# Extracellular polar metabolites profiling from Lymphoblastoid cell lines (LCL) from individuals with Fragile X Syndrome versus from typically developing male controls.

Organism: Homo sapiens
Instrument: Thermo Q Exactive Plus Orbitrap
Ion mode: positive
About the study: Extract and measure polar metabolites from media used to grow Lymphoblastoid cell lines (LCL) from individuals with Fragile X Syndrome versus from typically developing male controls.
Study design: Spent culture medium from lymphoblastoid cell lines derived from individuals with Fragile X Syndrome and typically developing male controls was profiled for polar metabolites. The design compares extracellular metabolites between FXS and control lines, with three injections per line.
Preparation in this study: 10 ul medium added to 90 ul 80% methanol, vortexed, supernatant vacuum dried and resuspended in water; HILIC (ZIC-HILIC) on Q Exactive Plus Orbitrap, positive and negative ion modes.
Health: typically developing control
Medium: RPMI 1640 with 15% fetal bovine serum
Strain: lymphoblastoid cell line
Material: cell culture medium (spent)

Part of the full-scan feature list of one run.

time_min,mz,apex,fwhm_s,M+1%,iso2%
14.81,158.992,2.7e4,18,-,-
14.84,88.078,3.9e4,7,-,-
14.86,124.059,3.1e4,41,-,-
14.86,313.175,2.9e4,44,-,-
14.86,171.157,2.1e4,12,-,-
14.89,155.081,3.3e4,20,-,-
14.89,242.879,3.0e4,35,-,-
14.89,133.076,2.7e4,16,-,-
14.89,187.945,2.0e4,16,-,-
14.91,132.077,2.8e4,54,-,-
14.91,142.097,2.5e4,28,-,-
14.91,201.160,2.4e4,20,-,-
14.91,190.050,2.2e4,12,-,-
14.94,147.065,3.4e4,82,-,-
14.94,105.111,2.4e4,25,-,-
14.94,136.112,2.4e4,6,-,-
14.96,165.051,3.4e4,76,-,-
14.96,164.128,2.9e4,12,-,-
14.98,114.104,3.2e4,60,-,-
14.98,322.258,2.8e4,12,-,-
14.98,137.082,2.5e4,20,-,-
14.98,230.248,2.4e4,7,-,-
14.98,216.878,2.3e4,9,-,-
14.98,98.080,2.1e4,15,-,-
15.01,220.894,3.2e4,25,-,-
15.01,140.070,3.1e4,83,-,-
15.01,156.149,2.4e4,16,-,-
15.03,136.062,3.0e4,23,-,-
15.03,188.092,2.8e4,25,-,-
15.03,183.101,2.7e4,26,-,-
15.03,222.965,2.6e4,13,-,-
15.03,182.081,2.3e4,15,-,-
15.08,200.164,3.3e4,18,-,-
15.08,232.169,3.1e4,39,-,-
15.11,114.105,3.3e4,12,-,-
15.11,198.112,3.0e4,44,-,-
15.11,170.092,3.0e4,15,-,-
15.11,206.067,2.9e4,10,-,-
15.13,280.162,3.4e4,26,-,-
15.16,123.055,4.0e5,34,-,-
15.16,130.154,5.8e4,32,-,-
15.16,108.057,4.1e4,29,-,-
15.16,94.045,3.7e4,16,-,-
15.16,206.154,2.6e4,16,-,-
15.16,110.097,2.5e4,16,-,-
15.16,220.169,2.4e4,15,-,-
15.18,97.076,3.4e5,132,-,-
15.18,172.112,2.5e4,19,-,-
15.18,373.321,2.5e4,10,-,-
15.18,150.102,2.2e4,12,-,-
15.20,131.081,2.7e4,45,-,-
15.20,297.960,2.0e4,13,-,-
15.23,230.175,3.5e4,53,-,-
15.23,113.103,2.3e4,10,-,-
15.23,107.086,2.0e4,10,-,-
15.25,199.169,3.2e4,47,-,-
15.25,366.139,2.6e4,19,-,-
15.25,170.154,2.3e4,39,-,-
15.28,199.996,3.4e4,88,-,-
15.28,154.097,3.0e4,66,-,-
15.28,175.131,2.7e4,25,-,-
15.28,156.918,2.6e4,18,-,-
15.30,184.133,3.2e4,37,-,-
15.30,243.913,2.7e4,37,-,-
15.30,105.070,2.1e4,7,-,-
15.33,131.070,3.2e4,47,-,-
15.33,227.164,2.6e4,20,-,-
15.33,236.164,2.4e4,18,-,-
15.35,139.123,4.0e5,51,-,-
15.35,172.146,2.8e4,57,-,-
15.35,188.005,2.4e4,28,-,-
15.38,74.103,4.0e4,12,-,-
15.38,239.128,3.5e4,29,-,-
15.38,185.128,3.1e4,29,-,-
15.38,148.087,3.1e4,88,-,-
15.38,220.206,2.9e4,13,-,-
15.38,122.060,2.8e4,34,-,-
15.38,150.112,2.6e4,13,-,-
15.38,184.169,2.6e4,23,-,-
15.38,167.154,2.4e4,6,-,-
15.38,279.101,2.0e4,10,-,-
15.40,88.079,4.3e4,25,-,-
15.40,149.096,3.4e4,44,-,-
15.40,186.185,2.5e4,12,-,-
15.40,132.089,1.9e4,19,-,-
15.42,154.109,2.7e4,19,-,-
15.42,158.093,2.6e4,12,-,-
15.42,142.097,2.5e4,12,-,-
15.42,268.176,2.3e4,12,-,-
15.45,151.600,4.2e4,23,-,-
15.45,686.200,3.8e4,114,-,-
15.45,203.052,3.0e4,20,-,-
15.45,155.081,2.2e4,29,-,-
15.47,237.954,2.9e4,45,-,-
15.47,226.180,2.2e4,10,-,-
15.50,100.112,4.5e5,34,-,-
15.50,131.165,3.7e4,20,-,-
15.50,200.128,2.6e4,19,-,-
15.50,124.004,2.6e4,34,-,-
15.50,115.954,2.1e4,7,-,-
15.52,221.074,2.8e4,25,-,-
15.52,208.133,2.8e4,16,-,-
15.52,175.131,2.7e4,12,-,-
15.52,187.108,2.2e4,12,-,-
15.55,202.918,2.5e4,16,-,-
15.55,211.133,2.4e4,25,-,-
15.55,188.107,2.4e4,7,-,-
15.55,120.102,2.1e4,19,-,-
15.57,374.903,4.4e4,85,-,-
15.57,185.165,3.1e4,54,-,-
15.57,322.258,2.9e4,15,-,-
15.57,190.050,2.9e4,42,-,-
15.57,212.084,2.6e4,98,-,-
15.57,220.169,2.6e4,22,-,-
15.59,108.081,3.0e4,39,-,-
15.59,192.102,2.4e4,10,-,-
15.62,167.154,2.9e4,16,-,-
15.62,84.064,2.5e4,25,-,-
15.62,121.040,2.4e4,18,-,-
15.62,143.048,2.3e4,9,-,-
15.62,204.223,2.3e4,18,-,-
15.64,130.154,6.5e4,66,-,-
15.67,119.040,3.8e4,53,-,-
15.67,130.032,3.0e4,22,-,-
15.67,168.065,2.8e4,12,-,-
15.67,150.112,2.8e4,6,-,-
15.67,194.154,2.7e4,44,-,-
15.67,107.086,2.4e4,13,-,-
15.67,133.076,2.1e4,9,-,-
15.69,232.169,3.2e4,26,-,-
15.69,761.216,3.1e4,20,-,-
15.72,124.041,2.1e5,29,-,-
15.72,134.060,2.8e4,31,-,-
15.72,198.112,2.8e4,13,-,-
15.72,227.164,2.2e4,15,-,-
15.74,213.947,3.1e4,99,-,-
15.74,74.076,2.5e4,31,-,-
15.77,110.097,2.5e4,7,-,-
15.77,160.133,2.4e4,16,-,-
15.79,251.200,3.4e4,51,-,-
15.79,279.101,3.1e4,23,-,-
15.79,114.104,2.6e4,13,-,-
15.79,297.960,2.3e4,23,-,-
15.79,147.068,2.1e4,19,-,-
15.81,137.107,3.6e4,53,-,-
15.81,184.133,2.8e4,39,-,-
15.84,219.983,2.7e4,23,-,-
15.86,104.082,6.1e4,37,-,-
15.86,206.139,3.2e4,86,-,-
15.86,150.102,2.8e4,13,-,-
15.86,236.164,2.5e4,39,-,-
15.86,154.109,2.5e4,13,-,-
15.86,216.878,2.3e4,23,-,-
15.89,219.989,4.4e4,98,-,-
15.89,156.149,2.9e4,13,-,-
15.89,157.170,2.9e4,16,-,-
15.89,178.963,2.6e4,12,-,-
15.89,74.117,1.9e4,16,-,-
15.91,83.061,4.3e5,78,-,-
15.91,255.195,2.7e4,20,-,-
15.94,107.086,3.5e4,29,-,-
15.94,198.185,2.8e4,20,-,-
15.94,172.112,2.7e4,19,-,-
15.94,185.128,2.6e4,10,-,-
15.94,237.163,2.4e4,13,-,-
15.96,168.044,2.9e4,25,-,-
15.96,121.101,2.8e4,37,-,-
15.96,178.107,2.6e4,10,-,-
15.98,186.185,2.7e4,15,-,-
15.98,192.102,2.5e4,16,-,-
15.98,129.139,2.5e4,12,-,-
16.01,143.048,2.9e4,12,-,-
16.01,134.071,2.7e4,12,-,-
16.01,136.112,2.2e4,20,-,-
16.03,150.112,3.2e4,20,-,-
16.03,314.324,3.0e4,19,-,-
16.03,221.074,2.4e4,25,-,-
16.06,192.175,2.4e4,22,-,-
16.13,134.060,2.7e4,13,-,-
16.16,175.131,2.6e4,19,-,-
16.16,114.104,2.0e4,10,-,-
16.18,170.154,3.7e4,10,-,-
16.18,137.107,3.0e4,23,-,-
16.18,199.133,2.8e4,23,-,-
16.18,168.065,2.7e4,16,-,-
16.18,121.040,2.5e4,26,-,-
16.23,215.157,3.4e4,50,-,-
16.23,218.955,2.6e4,29,-,-
16.23,110.097,2.5e4,28,-,-
16.23,173.136,2.1e4,9,-,-
16.25,130.032,3.0e4,37,-,-
16.25,237.163,2.4e4,13,-,-
16.28,156.918,3.3e4,9,-,-
16.28,178.107,2.6e4,13,-,-
16.28,243.913,2.5e4,20,-,-
16.28,197.128,2.3e4,13,-,-
16.30,179.118,2.5e4,10,-,-
16.30,202.918,2.3e4,22,-,-
16.35,164.128,2.4e4,15,-,-
16.35,124.004,1.9e4,9,-,-
16.37,251.200,2.7e4,26,-,-
